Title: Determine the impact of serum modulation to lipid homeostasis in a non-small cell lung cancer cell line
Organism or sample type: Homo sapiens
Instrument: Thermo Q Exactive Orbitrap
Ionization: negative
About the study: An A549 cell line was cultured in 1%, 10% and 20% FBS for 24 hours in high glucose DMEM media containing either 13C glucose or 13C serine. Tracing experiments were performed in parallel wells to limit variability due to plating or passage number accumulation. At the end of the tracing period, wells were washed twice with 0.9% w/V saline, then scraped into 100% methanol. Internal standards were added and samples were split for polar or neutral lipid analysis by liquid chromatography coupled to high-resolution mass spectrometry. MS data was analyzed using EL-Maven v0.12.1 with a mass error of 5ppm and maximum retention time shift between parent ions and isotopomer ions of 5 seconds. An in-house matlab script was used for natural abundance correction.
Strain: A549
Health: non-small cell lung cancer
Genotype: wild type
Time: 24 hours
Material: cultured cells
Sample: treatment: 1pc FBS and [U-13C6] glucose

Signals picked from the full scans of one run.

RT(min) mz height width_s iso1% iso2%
18.04 885.506 1.0e5 4 - -
18.04 481.463 9.4e4 35 - -
18.04 823.537 8.7e4 4 - -
18.04 818.553 8.1e4 9 - -
18.04 248.960 7.3e4 5 - -
18.04 833.571 7.0e4 4 - -
18.04 283.264 6.6e4 3 - -
18.04 253.086 6.6e4 20 - -
18.05 876.274 2.4e5 9 35 31
18.05 804.478 2.2e5 7 48 -
18.05 825.544 1.3e5 6 - -
18.05 742.566 1.1e5 7 - -
18.05 836.610 1.1e5 17 - -
18.05 730.544 9.9e4 7 - -
18.05 908.629 8.1e4 6 - -
18.05 973.209 6.5e4 9 - -
18.05 780.538 2.1e5 8 - -
18.05 882.496 1.6e5 6 51 -
18.05 873.606 7.8e4 6 - -
18.05 719.133 6.5e4 10 - -
18.06 455.411 1.4e5 22 - -
18.06 1178.290 1.4e5 94 - -
18.06 807.489 1.1e5 5 - -
18.06 827.619 1.1e5 12 - -
18.06 851.639 1.1e5 11 - -
18.06 830.561 1.0e5 4 - -
18.07 853.645 9.8e4 10 - -
18.07 807.558 9.3e4 8 - -
18.07 787.539 8.2e4 8 - -
18.08 840.524 2.1e5 6 55 -
18.08 843.534 1.3e5 6 - -
18.08 809.565 1.2e5 8 - -
18.08 1191.298 1.1e5 5 - -
18.08 832.635 9.8e4 14 - -
18.08 295.050 8.9e4 9 - -
18.08 1190.294 8.6e4 4 - -
18.08 785.568 8.3e4 4 - -
18.08 875.192 7.8e4 8 - -
18.08 777.173 5.4e4 5 - -
18.09 863.587 1.6e5 8 47 -
18.09 833.638 1.5e5 18 51 66
18.09 829.625 1.3e5 15 - -
18.09 888.310 1.2e5 13 - -
18.09 828.622 9.7e4 12 - -
18.09 770.587 9.7e4 14 62 77
18.09 800.542 6.1e4 6 - -
18.09 735.575 5.9e4 2 - -
18.10 862.604 1.5e5 15 - -
18.10 887.580 1.5e5 12 48 -
18.10 826.616 6.5e4 5 - -
18.10 774.602 6.4e4 5 - -
18.10 845.541 6.1e4 4 - -
18.11 858.613 2.3e5 22 - -
18.11 721.094 4.9e4 5 - -
18.12 831.632 1.7e5 15 - -
18.12 830.629 1.0e5 12 - -
18.12 878.562 9.9e4 10 80 -
18.12 1007.179 7.2e4 9 - -
18.12 459.327 6.8e4 6 - -
18.12 825.613 6.1e4 6 - -
18.13 884.572 1.8e5 8 49 -
18.13 938.256 1.2e5 8 - -
18.13 843.594 7.4e4 5 - -
18.13 1053.210 5.7e4 5 - -
18.14 904.577 7.8e4 8 - -
18.14 840.584 7.6e4 7 - -
18.14 840.602 7.5e4 9 - -
18.14 814.585 7.1e4 6 - -
18.14 825.192 7.0e4 8 - -
18.14 1199.220 6.5e4 5 - -
18.15 900.319 1.8e5 12 29 -
18.15 1071.194 9.2e4 9 - -
18.15 545.157 6.5e4 11 - -
18.15 892.591 6.2e4 4 - -
18.15 1181.236 5.4e4 4 - -
18.15 1089.228 5.2e4 4 - -
18.16 790.547 2.1e5 12 54 -
18.16 779.580 2.0e5 6 73 84
18.16 777.573 1.6e5 6 - -
18.16 778.577 1.4e5 5 - -
18.16 737.529 1.1e5 5 - -
18.16 835.528 8.8e4 5 - -
18.16 1140.229 7.6e4 5 - -
18.16 755.578 5.5e4 4 - -
18.17 734.518 2.4e5 6 40 -
18.17 947.185 1.7e5 10 - -
18.17 776.570 1.4e5 5 - -
18.17 775.567 1.3e5 6 - -
18.17 793.556 1.3e5 8 - -
18.17 1038.218 1.2e5 17 - -
18.17 739.564 1.1e5 5 - -
18.17 705.522 1.1e5 6 - -
18.17 748.595 1.1e5 8 - -
18.17 774.564 1.1e5 7 - -
18.17 763.648 6.3e4 6 - -
18.18 731.537 2.0e5 4 - -
18.18 1075.212 1.9e5 9 36 -
18.18 1102.232 1.4e5 16 - -
18.18 691.130 1.2e5 14 - -
18.18 751.606 1.1e5 11 - -
18.18 822.489 1.0e5 4 62 -
18.18 761.640 8.6e4 6 - -
18.18 773.560 7.3e4 4 - -
18.18 900.507 6.9e4 4 - -
18.18 757.123 6.4e4 4 - -
18.18 821.136 6.3e4 2 - -
18.19 819.156 1.5e5 8 - -
18.19 755.143 1.4e5 15 - -
18.19 974.205 1.2e5 17 - -
18.19 783.594 1.2e5 6 - -
18.19 745.584 1.0e5 8 - -
18.19 397.369 1.0e5 32 - -
18.19 920.289 8.7e4 7 - -
18.19 693.110 7.8e4 5 - -
18.19 718.148 7.1e4 4 - -
18.19 879.152 6.5e4 3 - -
18.19 539.128 5.2e4 6 - -
18.20 1011.198 1.9e5 9 36 -
18.20 1139.225 1.8e5 9 - -
18.20 883.171 1.7e5 8 - -
18.20 1166.244 1.4e5 11 - -
18.20 910.190 1.2e5 15 - -
18.20 747.592 1.1e5 12 - -
18.20 746.589 1.0e5 11 - -
18.20 775.531 9.8e4 3 - -
18.20 1135.207 8.8e4 7 - -
18.20 753.612 8.6e4 8 - -
18.20 743.578 6.8e4 4 - -
18.21 592.577 1.6e5 8 - -
18.21 740.490 1.3e5 7 - -
18.21 846.176 1.0e5 13 - -
18.21 749.600 9.6e4 8 69 -
18.21 706.539 7.6e4 4 - -
18.21 759.633 7.4e4 8 - -
18.21 1153.240 6.7e4 4 - -
18.21 943.167 6.6e4 5 - -
18.22 685.545 2.2e5 7 - -
18.22 687.552 1.9e5 8 56 82
18.22 621.585 1.7e5 9 55 -
18.22 686.548 1.6e5 6 - -
18.22 680.528 1.3e5 5 - -
18.22 744.582 9.0e4 8 - -
18.22 782.162 9.0e4 6 - -
18.22 695.579 6.2e4 3 - -
18.22 777.173 6.2e4 5 - -
18.22 757.628 5.7e4 6 - -
18.23 681.532 1.3e5 6 - -
18.23 697.586 7.0e4 3 - -
18.23 679.525 7.0e4 3 - -
18.24 683.538 2.0e5 6 - -
18.24 684.542 1.8e5 6 - -
18.24 852.477 9.4e4 5 - -
18.24 691.565 8.2e4 3 - -
18.24 656.163 8.1e4 8 - -
18.24 678.521 7.4e4 4 - -
18.24 1109.231 7.2e4 9 - -
18.24 922.199 5.9e4 6 - -
18.25 682.535 1.6e5 6 - -
18.25 806.479 1.3e5 5 - -
18.25 872.266 1.0e5 3 - -
18.25 1141.237 1.0e5 10 - -
18.25 848.465 9.2e4 6 - -
18.25 800.540 8.9e4 5 - -
18.25 1185.294 7.7e4 4 - -
18.25 677.141 7.6e4 18 - -
18.26 807.564 2.5e5 6 - -
18.26 801.543 2.1e5 7 56 -
18.26 755.538 2.1e5 5 54 -
18.26 861.505 1.4e5 6 - -
18.26 783.489 1.3e5 7 - -
18.26 803.202 1.2e5 7 - -
18.26 619.135 1.2e5 145 - -
18.26 453.432 1.0e5 44 - -
18.26 815.170 9.3e4 30 - -
18.26 1173.747 9.2e4 5 - -
18.26 297.047 8.5e4 30 - -
18.26 903.293 8.4e4 3 - -
18.26 888.311 7.6e4 3 - -
18.27 785.513 2.0e5 8 49 -
18.27 807.219 1.5e5 301 - -
18.27 860.619 1.2e5 20 - -
18.27 797.530 1.0e5 4 - -
18.27 439.416 1.0e5 32 - -
18.27 483.442 8.7e4 21 - -
18.27 951.244 8.4e4 8 - -
18.27 847.160 7.5e4 12 - -
18.27 649.145 6.9e4 12 - -
18.27 507.122 6.8e4 7 - -
18.27 265.148 6.1e4 6 - -
18.28 902.583 9.2e4 4 - -
18.28 425.400 9.1e4 32 - -
18.28 805.201 7.9e4 6 - -
18.28 636.132 7.3e4 22 - -
18.28 949.227 7.0e4 17 - -
18.28 303.233 6.8e4 4 - -
18.28 702.531 6.6e4 5 - -
18.29 859.499 1.8e5 8 - -
18.29 869.650 1.4e5 14 55 97
18.29 799.537 1.3e5 5 - -
18.29 847.615 8.6e4 4 - -
